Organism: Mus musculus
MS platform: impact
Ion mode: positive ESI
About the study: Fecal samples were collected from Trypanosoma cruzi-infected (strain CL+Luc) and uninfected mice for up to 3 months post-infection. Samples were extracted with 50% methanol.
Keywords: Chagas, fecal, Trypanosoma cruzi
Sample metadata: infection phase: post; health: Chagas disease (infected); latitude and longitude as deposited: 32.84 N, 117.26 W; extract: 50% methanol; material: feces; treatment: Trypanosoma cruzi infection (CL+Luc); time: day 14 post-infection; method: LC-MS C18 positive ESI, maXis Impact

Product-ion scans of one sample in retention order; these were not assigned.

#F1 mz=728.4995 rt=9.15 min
728.4991;100 / 447.2947;8 / 389.2529;8 / 117.0950;7 / 505.3358;7 / 563.3783;6 / 175.1370;6 / 679.4633;5 / 621.4185;5 / 233.1782;3

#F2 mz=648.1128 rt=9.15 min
117.0950;100 / 447.2952;85 / 175.1362;76 / 389.2527;73 / 645.4243;70 / 157.1260;67 / 505.3307;65 / 645.0920;65 / 133.0902;61 / 644.7545;57

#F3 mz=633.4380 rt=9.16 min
630.4178;100 / 117.0948;63 / 630.0786;62 / 447.2920;50 / 630.7534;46 / 505.3338;39 / 175.1373;38 / 133.0902;37 / 631.0836;35 / 389.2529;35

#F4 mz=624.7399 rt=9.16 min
624.7390;100 / 117.0953;17 / 389.2529;14 / 447.2912;14 / 505.3378;11 / 621.4135;11 / 175.1363;9 / 313.2014;8 / 115.0790;6 / 99.0855;6

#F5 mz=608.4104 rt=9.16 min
605.3995;100 / 605.7318;94 / 447.2934;83 / 389.2523;75 / 117.0951;74 / 606.0709;71 / 505.3350;62 / 563.3772;54 / 175.1367;53 / 606.4025;45

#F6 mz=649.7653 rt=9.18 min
649.7640;100 / 389.2519;12 / 117.0948;11 / 447.2942;10 / 505.3358;10 / 563.3784;9 / 175.1363;8 / 621.4175;7 / 133.0896;5 / 647.4142;5

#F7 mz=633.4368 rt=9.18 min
117.0954;100 / 175.1365;78 / 630.4141;70 / 447.2915;66 / 389.2518;64 / 630.0787;61 / 505.3333;51 / 621.4230;49 / 233.1783;45 / 630.7479;43

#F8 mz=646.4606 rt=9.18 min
644.4194;100 / 117.0954;82 / 644.7564;76 / 644.0856;75 / 447.2950;69 / 175.1373;61 / 389.2527;56 / 505.3354;55 / 563.3804;48 / 621.4235;39

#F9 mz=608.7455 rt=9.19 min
605.4021;100 / 605.7380;96 / 606.0707;69 / 447.2917;40 / 389.2536;39 / 117.0945;38 / 606.4013;34 / 505.3351;25 / 313.2020;23 / 103.0427;18

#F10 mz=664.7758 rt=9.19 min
664.7753;100 / 447.2928;22 / 505.3344;18 / 117.0955;18 / 563.3776;17 / 389.2552;16 / 175.1367;16 / 233.1772;10 / 433.2642;10 / 621.4193;9

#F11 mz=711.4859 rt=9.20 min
117.0952;100 / 708.4653;84 / 133.0894;77 / 175.1365;66 / 99.0846;62 / 708.1290;53 / 89.0643;44 / 177.1150;43 / 233.1774;42 / 157.1262;39

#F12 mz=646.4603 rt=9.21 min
644.0861;100 / 644.4194;96 / 644.7561;60 / 447.2928;33 / 117.0949;29 / 389.2528;27 / 505.3362;27 / 175.1364;26 / 563.3795;20 / 393.2115;18

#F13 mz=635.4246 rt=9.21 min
635.4221;100 / 389.2505;23 / 447.2902;21 / 117.0945;21 / 175.1363;16 / 505.3319;15 / 563.3743;15 / 621.4158;13 / 632.4084;11 / 133.0894;8

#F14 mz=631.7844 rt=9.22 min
629.4109;100 / 447.2903;83 / 117.0947;77 / 629.7452;73 / 389.2502;72 / 630.0798;64 / 505.3337;59 / 563.3737;52 / 175.1371;45 / 133.0912;36

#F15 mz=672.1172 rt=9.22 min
669.4323;100 / 669.9332;84 / 670.4357;37 / 669.1030;24 / 117.0953;20 / 649.7661;18 / 175.1355;16 / 115.0816;12 / 99.0851;11 / 563.3745;11

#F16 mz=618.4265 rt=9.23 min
117.0948;100 / 447.2954;98 / 389.2531;68 / 505.3358;64 / 615.4066;53 / 175.1364;47 / 563.3760;45 / 133.0883;39 / 595.3666;35 / 421.2421;35

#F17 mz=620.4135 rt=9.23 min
620.4136;100 / 447.2952;9 / 389.2538;9 / 117.0944;9 / 505.3331;8 / 563.3748;6 / 175.1352;6 / 595.3643;5 / 133.0896;4 / 396.2438;4

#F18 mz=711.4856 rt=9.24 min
117.0943;100 / 133.0893;70 / 175.1368;69 / 708.4625;55 / 99.0844;53 / 177.1143;46 / 157.1259;44 / 447.2929;42 / 115.0796;37 / 389.2511;35

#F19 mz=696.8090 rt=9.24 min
117.0951;100 / 693.7878;95 / 175.1366;76 / 693.4554;73 / 133.0896;62 / 115.0798;55 / 694.1177;52 / 177.1167;51 / 87.0483;40 / 389.2467;38

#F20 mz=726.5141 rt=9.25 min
117.0949;100 / 175.1359;75 / 447.2942;67 / 505.3358;60 / 563.3782;55 / 621.4191;51 / 389.2524;50 / 233.1780;44 / 157.1259;39 / 722.8023;38

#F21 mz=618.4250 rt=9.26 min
117.0947;100 / 447.2952;92 / 389.2514;83 / 615.4045;77 / 505.3372;70 / 175.1371;65 / 615.0720;64 / 563.3773;48 / 133.0891;42 / 331.2132;41

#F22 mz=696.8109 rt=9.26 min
117.0947;100 / 133.0898;69 / 175.1367;68 / 693.7856;60 / 447.2899;57 / 87.0490;51 / 693.4531;50 / 99.0841;45 / 157.1260;41 / 115.0792;38

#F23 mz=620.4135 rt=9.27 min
620.4120;100 / 447.2938;15 / 117.0947;10 / 505.3351;9 / 389.2545;8 / 175.1362;6 / 563.3777;6 / 331.2130;5 / 157.1259;4 / 454.2839;4

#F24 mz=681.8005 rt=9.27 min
117.0949;100 / 679.1124;86 / 679.4499;86 / 678.7784;84 / 133.0897;71 / 175.1368;70 / 233.1786;48 / 447.2910;45 / 157.1261;44 / 99.0840;44

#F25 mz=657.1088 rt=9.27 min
654.4336;100 / 654.0974;93 / 117.0947;60 / 654.7660;48 / 655.1016;42 / 175.1364;38 / 447.2960;34 / 653.7463;30 / 99.0852;29 / 505.3363;22

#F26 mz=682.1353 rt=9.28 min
117.0948;100 / 679.4518;99 / 175.1367;75 / 679.1143;70 / 678.7773;55 / 447.2960;48 / 505.3362;48 / 133.0898;48 / 99.0847;45 / 89.0640;44

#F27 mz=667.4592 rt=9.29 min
664.4412;100 / 664.1036;84 / 117.0947;58 / 664.7734;51 / 175.1370;45 / 133.0898;44 / 115.0793;36 / 665.1088;32 / 99.0858;28 / 177.1159;25

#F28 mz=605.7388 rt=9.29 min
605.7383;100 / 447.2953;12 / 389.2529;10 / 117.0958;7 / 175.1360;7 / 505.3328;7 / 563.3756;6 / 435.2559;5 / 313.2011;5 / 603.4080;4

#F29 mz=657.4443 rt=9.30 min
654.4359;100 / 654.1011;60 / 654.7706;58 / 655.1045;23 / 117.0950;12 / 447.2941;10 / 655.4351;9 / 389.2509;9 / 175.1360;9 / 505.3362;8

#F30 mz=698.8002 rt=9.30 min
698.7964;100 / 447.2940;14 / 117.0949;14 / 505.3364;12 / 621.4199;10 / 696.4620;9 / 175.1366;9 / 563.3770;9 / 696.2219;9 / 389.2507;8

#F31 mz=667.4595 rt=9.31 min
117.0950;100 / 664.4389;100 / 664.1031;85 / 175.1362;77 / 133.0896;75 / 664.7731;56 / 389.2534;51 / 87.0488;50 / 89.0649;42 / 447.2922;40

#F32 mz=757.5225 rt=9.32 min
757.5220;100 / 117.0953;10 / 447.2945;10 / 505.3363;10 / 563.3780;8 / 389.2537;7 / 175.1366;7 / 621.4201;7 / 679.4619;6 / 737.5030;5

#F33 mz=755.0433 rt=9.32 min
117.0950;100 / 447.2939;72 / 175.1365;69 / 389.2533;63 / 505.3366;62 / 563.3785;58 / 621.4217;52 / 679.4623;40 / 157.1266;40 / 233.1773;38

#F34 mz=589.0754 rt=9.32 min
447.2952;100 / 505.3373;88 / 389.2540;80 / 117.0950;73 / 563.3745;50 / 449.2712;47 / 313.2002;46 / 391.2333;44 / 331.2099;37 / 565.3568;36

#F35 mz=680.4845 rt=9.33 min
678.4448;100 / 678.1102;77 / 678.7791;62 / 117.0948;45 / 447.2943;40 / 505.3379;35 / 175.1373;33 / 389.2547;29 / 563.3779;27 / 133.0898;25

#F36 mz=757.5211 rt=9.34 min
757.5212;100 / 447.2947;10 / 505.3351;9 / 117.0952;8 / 563.3777;8 / 389.2533;7 / 621.4211;7 / 679.4611;6 / 175.1367;6 / 233.1778;5

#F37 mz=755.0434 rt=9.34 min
117.0954;100 / 447.2941;95 / 505.3354;85 / 175.1365;82 / 563.3768;81 / 389.2535;73 / 621.4198;68 / 679.4625;53 / 233.1778;49 / 737.5045;47

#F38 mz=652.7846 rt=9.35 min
649.7674;100 / 117.0951;95 / 175.1368;85 / 649.4343;83 / 447.2934;78 / 505.3327;72 / 650.0963;70 / 133.0895;61 / 389.2532;54 / 563.3722;53

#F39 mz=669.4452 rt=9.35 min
669.4450;100 / 117.0949;14 / 447.2916;14 / 505.3365;13 / 389.2538;11 / 175.1370;11 / 621.4174;10 / 563.3799;10 / 133.0904;7 / 233.1765;6

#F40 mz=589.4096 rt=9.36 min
389.2542;100 / 447.2957;93 / 117.0947;62 / 505.3355;61 / 175.1365;55 / 586.0484;50 / 563.3747;45 / 331.2101;39 / 157.1270;38 / 313.2033;38

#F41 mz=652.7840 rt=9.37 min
117.0947;100 / 447.2924;99 / 505.3326;87 / 175.1363;84 / 389.2525;73 / 649.4274;68 / 563.3748;64 / 649.7621;55 / 133.0902;51 / 621.4216;49

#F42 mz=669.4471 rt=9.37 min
669.4458;100 / 117.0946;16 / 447.2933;15 / 505.3373;14 / 389.2503;12 / 563.3758;10 / 175.1374;10 / 621.4196;9 / 393.2112;7 / 498.3099;6

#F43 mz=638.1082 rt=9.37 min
635.4146;100 / 635.6625;97 / 635.0877;78 / 634.7520;70 / 635.9130;60 / 117.0951;60 / 389.2556;54 / 447.2955;47 / 175.1355;46 / 636.1628;45

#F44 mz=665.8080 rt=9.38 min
663.7681;100 / 663.4328;88 / 664.1025;60 / 117.0942;24 / 447.2937;21 / 175.1370;21 / 389.2539;20 / 505.3369;20 / 563.3770;19 / 621.4204;15

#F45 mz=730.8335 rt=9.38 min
728.4972;100 / 117.0949;98 / 727.8121;85 / 175.1370;73 / 727.4767;70 / 133.0900;70 / 729.0023;62 / 728.1470;51 / 99.0846;49 / 177.1169;44

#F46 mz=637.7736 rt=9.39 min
117.0940;100 / 635.4178;89 / 447.2945;88 / 635.6613;87 / 634.7520;85 / 635.0887;82 / 175.1365;76 / 389.2517;75 / 563.3767;63 / 505.3363;61

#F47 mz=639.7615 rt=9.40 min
639.7604;100 / 447.2941;9 / 389.2522;8 / 505.3351;8 / 117.0946;7 / 175.1371;7 / 563.3765;7 / 621.4184;5 / 637.4206;5 / 133.0901;5

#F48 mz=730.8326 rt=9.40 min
117.0947;100 / 727.4779;95 / 728.4968;91 / 727.8099;85 / 175.1367;72 / 133.0900;65 / 115.0787;56 / 729.0012;56 / 89.0637;47 / 99.0848;46

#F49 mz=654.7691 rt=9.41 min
654.7710;100 / 447.2926;17 / 389.2499;15 / 563.3743;15 / 117.0946;14 / 505.3295;14 / 175.1366;10 / 621.4138;9 / 349.1854;8 / 476.2995;7

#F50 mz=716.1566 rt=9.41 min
713.1400;100 / 712.8033;89 / 713.4752;85 / 117.0950;84 / 175.1360;82 / 133.0892;70 / 99.0845;53 / 115.0791;47 / 177.1154;46 / 157.1263;42

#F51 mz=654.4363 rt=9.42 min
654.4374;100 / 447.2933;15 / 389.2519;11 / 117.0951;10 / 505.3322;10 / 563.3721;8 / 175.1366;7 / 621.4163;7 / 349.1863;6 / 133.0900;5

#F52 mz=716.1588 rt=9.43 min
117.0952;100 / 713.1348;82 / 175.1369;71 / 712.8040;67 / 133.0893;57 / 713.4710;50 / 157.1264;45 / 99.0846;45 / 712.4614;41 / 89.0639;37

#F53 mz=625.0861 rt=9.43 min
625.0856;100 / 447.2942;9 / 389.2532;8 / 117.0948;7 / 505.3368;6 / 621.4171;6 / 563.3796;5 / 133.0897;5 / 175.1367;5 / 609.3822;5

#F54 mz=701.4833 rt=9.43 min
698.4565;100 / 698.9532;51 / 698.1277;31 / 117.0954;30 / 698.7999;26 / 699.4584;25 / 175.1369;17 / 133.0903;16 / 699.1320;15 / 233.1774;13

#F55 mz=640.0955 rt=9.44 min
640.0945;100 / 447.2946;18 / 389.2535;14 / 505.3365;13 / 563.3772;11 / 117.0954;11 / 621.4174;9 / 637.4291;8 / 175.1367;7 / 305.1612;7

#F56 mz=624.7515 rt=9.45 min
624.7503;100 / 447.2952;11 / 505.3379;10 / 389.2526;10 / 117.0952;9 / 563.3796;8 / 621.4166;7 / 175.1367;7 / 331.2109;5 / 490.3121;5

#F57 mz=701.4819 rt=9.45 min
698.4554;100 / 698.9567;52 / 117.0954;36 / 698.1280;33 / 699.4557;32 / 133.0897;27 / 175.1359;26 / 698.7949;23 / 115.0796;19 / 157.1267;17

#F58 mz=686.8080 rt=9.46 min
683.7874;100 / 683.4508;67 / 684.1207;57 / 117.0954;41 / 685.2122;36 / 175.1370;34 / 133.0900;30 / 684.4558;29 / 684.9664;23 / 115.0795;22

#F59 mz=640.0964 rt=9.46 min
640.0948;100 / 447.2977;21 / 117.0945;15 / 389.2522;14 / 505.3366;14 / 563.3787;13 / 637.6827;9 / 175.1375;8 / 621.4173;8 / 637.4242;7

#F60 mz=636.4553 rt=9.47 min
634.4170;100 / 634.0826;84 / 634.7505;58 / 447.2957;17 / 505.3354;17 / 117.0947;15 / 389.2539;14 / 175.1364;14 / 563.3745;12 / 621.4185;11

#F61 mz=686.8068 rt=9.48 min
683.7854;100 / 683.4490;98 / 117.0944;69 / 684.1207;68 / 133.0895;61 / 685.2153;55 / 175.1368;46 / 157.1262;43 / 684.9592;41 / 177.1169;37

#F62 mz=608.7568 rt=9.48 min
447.2935;100 / 389.2529;97 / 117.0949;66 / 505.3360;63 / 563.3749;57 / 175.1367;48 / 565.3581;37 / 449.2783;36 / 507.3188;34 / 233.1767;33

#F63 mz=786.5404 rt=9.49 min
786.5413;100 / 447.2942;9 / 505.3352;8 / 389.2527;7 / 621.4195;7 / 563.3772;6 / 117.0947;6 / 679.4582;6 / 175.1362;6 / 737.5025;5

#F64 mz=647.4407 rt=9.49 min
117.0952;100 / 447.2936;98 / 644.4308;88 / 505.3313;86 / 625.0826;78 / 563.3799;76 / 621.4188;72 / 644.0955;72 / 389.2527;64 / 175.1355;61

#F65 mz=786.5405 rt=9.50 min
786.5421;100 / 447.2939;9 / 505.3355;8 / 563.3767;7 / 117.0945;6 / 389.2536;6 / 621.4194;6 / 679.4614;5 / 175.1362;5 / 737.5013;4

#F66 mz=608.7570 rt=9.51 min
447.2955;100 / 389.2543;94 / 505.3351;79 / 117.0951;71 / 563.3760;66 / 605.4034;56 / 175.1371;43 / 449.2758;43 / 439.2805;38 / 565.3552;38

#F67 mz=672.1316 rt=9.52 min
669.4393;100 / 117.0948;97 / 669.1098;86 / 668.7745;73 / 175.1362;60 / 133.0901;50 / 447.2917;47 / 233.1779;45 / 389.2495;41 / 563.3705;40

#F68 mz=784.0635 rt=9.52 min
781.1835;100 / 780.8480;86 / 781.5183;79 / 505.3357;52 / 447.2939;49 / 117.0948;44 / 563.3774;44 / 389.2528;44 / 781.8506;43 / 621.4194;39

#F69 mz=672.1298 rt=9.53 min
117.0948;100 / 669.4384;70 / 668.7734;66 / 669.1091;59 / 175.1368;55 / 447.2919;54 / 133.0899;50 / 563.3752;50 / 505.3304;48 / 621.4175;47

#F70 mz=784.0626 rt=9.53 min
781.1833;100 / 780.8491;80 / 781.5171;70 / 447.2931;49 / 505.3355;45 / 563.3757;44 / 117.0948;43 / 781.8537;40 / 389.2520;37 / 175.1364;35

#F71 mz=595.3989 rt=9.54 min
595.3983;100 / 447.2936;11 / 389.2531;6 / 505.3352;6 / 563.3764;6 / 313.2033;4 / 117.0947;4 / 405.2478;4 / 579.3726;3 / 331.2103;3

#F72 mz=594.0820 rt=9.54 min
447.2925;100 / 389.2516;84 / 505.3356;76 / 563.3738;58 / 117.0942;57 / 331.2084;42 / 591.3848;41 / 175.1365;41 / 405.2481;39 / 371.2420;37

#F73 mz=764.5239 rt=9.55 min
764.5282;100 / 117.0948;18 / 438.2897;15 / 467.3095;14 / 496.3326;14 / 175.1362;14 / 409.2688;14 / 447.2935;13 / 737.5021;13 / 679.4589;12

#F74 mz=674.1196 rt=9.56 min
674.1182;100 / 447.2909;17 / 389.2509;15 / 505.3348;13 / 563.3741;12 / 621.4185;11 / 117.0953;11 / 133.0903;8 / 175.1372;8 / 349.1846;7

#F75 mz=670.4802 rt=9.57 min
668.4388;100 / 668.1059;89 / 668.7754;81 / 447.2949;45 / 117.0954;38 / 505.3340;34 / 389.2523;31 / 563.3738;28 / 621.4171;28 / 175.1367;26

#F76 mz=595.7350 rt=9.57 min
595.7352;100 / 389.2526;9 / 447.2960;9 / 117.0947;6 / 175.1367;6 / 563.3766;5 / 463.2878;5 / 505.3357;5 / 405.2477;4 / 313.2061;3

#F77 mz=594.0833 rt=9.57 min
447.2960;100 / 505.3355;86 / 389.2542;79 / 591.3929;65 / 347.2059;49 / 117.0954;49 / 563.3782;46 / 591.0596;45 / 591.6370;45 / 405.2524;44

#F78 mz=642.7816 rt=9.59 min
639.4232;100 / 639.7603;71 / 175.1369;62 / 117.0951;61 / 447.2945;59 / 505.3333;53 / 640.0955;53 / 563.3817;51 / 389.2540;42 / 621.4197;40

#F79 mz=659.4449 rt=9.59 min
659.4432;100 / 447.2957;15 / 389.2539;15 / 117.0955;13 / 505.3354;12 / 563.3773;10 / 621.4214;10 / 175.1367;8 / 133.0900;6 / 313.2029;6

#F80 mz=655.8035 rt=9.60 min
653.4269;100 / 653.7653;93 / 654.1000;87 / 117.0951;55 / 447.2949;54 / 389.2532;45 / 175.1366;42 / 621.4221;36 / 563.3784;33 / 505.3364;33

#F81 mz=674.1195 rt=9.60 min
674.1189;100 / 447.2925;18 / 505.3335;16 / 117.0953;14 / 563.3754;14 / 389.2521;13 / 621.4200;13 / 175.1374;9 / 476.2996;7 / 349.1856;6

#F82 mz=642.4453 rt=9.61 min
639.4211;100 / 447.2939;95 / 117.0953;72 / 505.3353;70 / 389.2536;66 / 563.3786;60 / 175.1368;52 / 621.4191;50 / 639.7582;45 / 133.0897;39

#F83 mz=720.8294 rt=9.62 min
717.8080;100 / 117.0950;77 / 717.4731;73 / 718.1408;62 / 175.1368;58 / 133.0898;53 / 718.4777;41 / 157.1254;39 / 177.1163;34 / 717.1376;32

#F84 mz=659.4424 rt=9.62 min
659.4417;100 / 447.2950;14 / 389.2526;13 / 505.3355;13 / 117.0950;12 / 563.3765;11 / 175.1366;9 / 621.4181;8 / 454.2859;8 / 133.0903;7

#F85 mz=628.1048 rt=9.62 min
447.2938;100 / 625.0812;87 / 505.3341;71 / 117.0952;61 / 624.7522;60 / 389.2543;59 / 625.4218;52 / 563.3768;46 / 621.4171;46 / 175.1365;44

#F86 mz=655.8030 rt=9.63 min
653.4274;100 / 653.7641;100 / 654.0997;69 / 447.2949;27 / 117.0954;24 / 389.2535;22 / 505.3362;22 / 563.3750;17 / 621.4195;16 / 175.1367;14

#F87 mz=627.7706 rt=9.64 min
447.2947;100 / 505.3354;92 / 117.0953;85 / 389.2534;78 / 563.3789;67 / 621.4186;61 / 624.7485;60 / 175.1375;59 / 625.0864;53 / 623.4006;51

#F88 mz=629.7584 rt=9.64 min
629.7570;100 / 447.2945;9 / 389.2532;7 / 117.0950;7 / 505.3357;7 / 628.1603;5 / 175.1369;5 / 563.3788;5 / 621.4243;5 / 627.9107;4

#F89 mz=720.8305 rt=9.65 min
117.0955;100 / 717.4740;95 / 717.8093;93 / 175.1367;69 / 717.1398;69 / 133.0903;49 / 718.1437;43 / 389.2530;40 / 447.2925;39 / 563.3768;38

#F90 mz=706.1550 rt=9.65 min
703.1330;100 / 702.7998;83 / 117.0949;70 / 703.4676;58 / 175.1368;58 / 133.0894;45 / 703.8033;31 / 177.1163;31 / 115.0798;30 / 157.1268;29

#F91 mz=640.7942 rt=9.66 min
639.0896;100 / 638.7541;80 / 447.2949;30 / 389.2531;23 / 505.3358;21 / 117.0949;21 / 621.4218;19 / 563.3787;16 / 175.1364;14 / 639.1687;13

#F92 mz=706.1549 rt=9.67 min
703.1324;100 / 117.0946;98 / 702.7990;81 / 703.4667;61 / 175.1362;53 / 133.0892;48 / 447.2927;40 / 702.4640;40 / 505.3323;40 / 157.1262;38

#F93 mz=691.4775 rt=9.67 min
688.4584;100 / 688.1237;62 / 688.7922;54 / 117.0945;43 / 175.1371;31 / 689.1266;29 / 133.0892;23 / 99.0846;22 / 115.0794;20 / 157.1261;19

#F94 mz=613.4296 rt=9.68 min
447.2954;100 / 389.2524;95 / 117.0946;90 / 505.3352;73 / 563.3785;71 / 175.1369;62 / 610.4092;47 / 610.0757;44 / 405.2484;42 / 579.3747;41

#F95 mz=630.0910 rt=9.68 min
630.0912;100 / 447.2952;14 / 389.2537;14 / 563.3770;12 / 505.3360;11 / 621.4205;10 / 117.0956;9 / 410.2587;8 / 439.2826;7 / 623.4009;7

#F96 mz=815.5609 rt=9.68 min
815.5627;100 / 813.2271;9 / 447.2953;8 / 505.3366;8 / 812.8930;7 / 563.3781;7 / 813.5625;6 / 679.4620;6 / 389.2523;6 / 117.0952;6

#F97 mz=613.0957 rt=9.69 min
447.2945;100 / 505.3351;87 / 389.2539;80 / 563.3771;63 / 117.0947;63 / 405.2502;46 / 175.1372;45 / 579.3716;44 / 463.2896;43 / 521.3325;39

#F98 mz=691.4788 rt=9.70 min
688.4592;100 / 688.1249;75 / 117.0950;73 / 175.1360;57 / 447.2936;56 / 688.7908;44 / 505.3340;44 / 133.0896;42 / 157.1258;38 / 389.2521;35

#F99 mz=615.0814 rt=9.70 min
615.0814;100 / 447.2953;9 / 389.2533;7 / 505.3387;6 / 117.0947;5 / 563.3774;5 / 175.1367;4 / 405.2473;4 / 417.2657;4 / 331.2110;3

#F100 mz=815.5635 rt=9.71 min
815.5631;100 / 813.2277;9 / 447.2953;8 / 505.3359;8 / 563.3782;8 / 813.5634;7 / 621.4198;6 / 679.4617;6 / 389.2532;6 / 117.0947;6

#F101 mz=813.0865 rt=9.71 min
117.0949;100 / 447.2942;96 / 505.3361;92 / 563.3782;90 / 679.4606;80 / 175.1367;80 / 621.4197;77 / 389.2534;71 / 737.5032;70 / 233.1784;52

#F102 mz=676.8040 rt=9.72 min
673.7839;100 / 673.4499;86 / 117.0951;86 / 674.4532;85 / 674.1185;67 / 674.2070;63 / 175.1369;58 / 447.2947;50 / 673.9559;47 / 505.3353;46

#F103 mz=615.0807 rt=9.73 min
615.0820;100 / 447.2955;9 / 389.2534;8 / 505.3369;7 / 117.0952;6 / 563.3782;6 / 463.2884;4 / 446.2903;4 / 175.1375;4 / 417.2675;4

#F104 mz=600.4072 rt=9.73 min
600.4069;100 / 389.2534;7 / 505.3365;7 / 447.2960;6 / 563.3798;5 / 593.3880;5 / 117.0954;4 / 175.1365;3 / 482.3143;3 / 419.2660;3

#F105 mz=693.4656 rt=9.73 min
693.4662;100 / 447.2904;13 / 505.3319;12 / 563.3745;12 / 389.2509;11 / 117.0949;10 / 621.4171;10 / 679.4601;8 / 175.1374;6 / 349.1866;6

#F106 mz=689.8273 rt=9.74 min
687.7878;100 / 687.4512;91 / 688.1232;78 / 447.2898;48 / 117.0951;46 / 389.2505;37 / 505.3329;37 / 563.3764;35 / 621.4160;34 / 679.4602;31

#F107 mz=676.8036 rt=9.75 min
117.0948;100 / 447.2939;73 / 673.7822;72 / 175.1369;69 / 389.2536;65 / 674.4557;65 / 505.3347;64 / 673.4491;62 / 563.3762;57 / 674.2054;57

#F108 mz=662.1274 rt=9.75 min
659.1086;100 / 658.7713;68 / 117.0945;52 / 659.4427;49 / 447.2931;38 / 175.1367;38 / 505.3349;33 / 133.0902;30 / 563.3786;30 / 99.0845;28

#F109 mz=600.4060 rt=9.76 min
600.4060;100 / 447.2936;7 / 389.2542;6 / 505.3343;5 / 117.0953;4 / 419.2646;4 / 453.2965;4 / 563.3778;4 / 395.2538;3 / 593.3923;3

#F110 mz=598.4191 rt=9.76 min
447.2957;100 / 389.2531;87 / 505.3357;66 / 563.3776;63 / 593.3877;58 / 595.3954;55 / 117.0951;48 / 424.2744;47 / 453.2982;46 / 419.2674;45

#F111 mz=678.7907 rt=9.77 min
678.7911;100 / 117.0951;11 / 447.2956;11 / 389.2528;10 / 505.3365;9 / 563.3770;8 / 621.4188;8 / 175.1367;7 / 454.2858;6 / 483.3074;6

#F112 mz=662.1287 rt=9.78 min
117.0950;100 / 447.2935;83 / 659.1080;75 / 505.3362;73 / 563.3776;64 / 175.1377;62 / 658.7731;56 / 621.4169;55 / 389.2540;54 / 133.0895;46

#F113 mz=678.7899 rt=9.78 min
678.7901;100 / 447.2951;13 / 505.3356;12 / 563.3774;10 / 117.0947;10 / 389.2538;9 / 621.4194;9 / 175.1376;7 / 483.3073;6 / 396.2443;6

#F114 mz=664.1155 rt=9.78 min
664.1144;100 / 447.2956;10 / 117.0952;10 / 563.3768;8 / 389.2528;8 / 505.3355;8 / 621.4206;7 / 461.2945;6 / 175.1371;6 / 133.0901;5

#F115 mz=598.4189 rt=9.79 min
447.2948;100 / 389.2535;92 / 505.3355;87 / 563.3800;63 / 175.1367;58 / 419.2621;57 / 593.3873;51 / 595.3970;44 / 477.3063;44 / 117.0951;42

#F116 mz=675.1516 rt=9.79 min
673.1128;100 / 672.7778;90 / 673.4456;73 / 447.2941;36 / 117.0953;34 / 505.3362;30 / 389.2545;28 / 175.1370;25 / 563.3799;24 / 621.4200;23

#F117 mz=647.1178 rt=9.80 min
117.0952;100 / 644.0947;100 / 644.4302;79 / 389.2520;75 / 447.2926;68 / 505.3354;65 / 175.1364;60 / 644.7687;58 / 621.4181;53 / 563.3766;50

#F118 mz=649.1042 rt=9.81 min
649.1031;100 / 447.2943;7 / 117.0949;6 / 621.4184;6 / 389.2538;6 / 505.3328;6 / 563.3773;5 / 175.1369;5 / 623.4020;3 / 439.2811;3
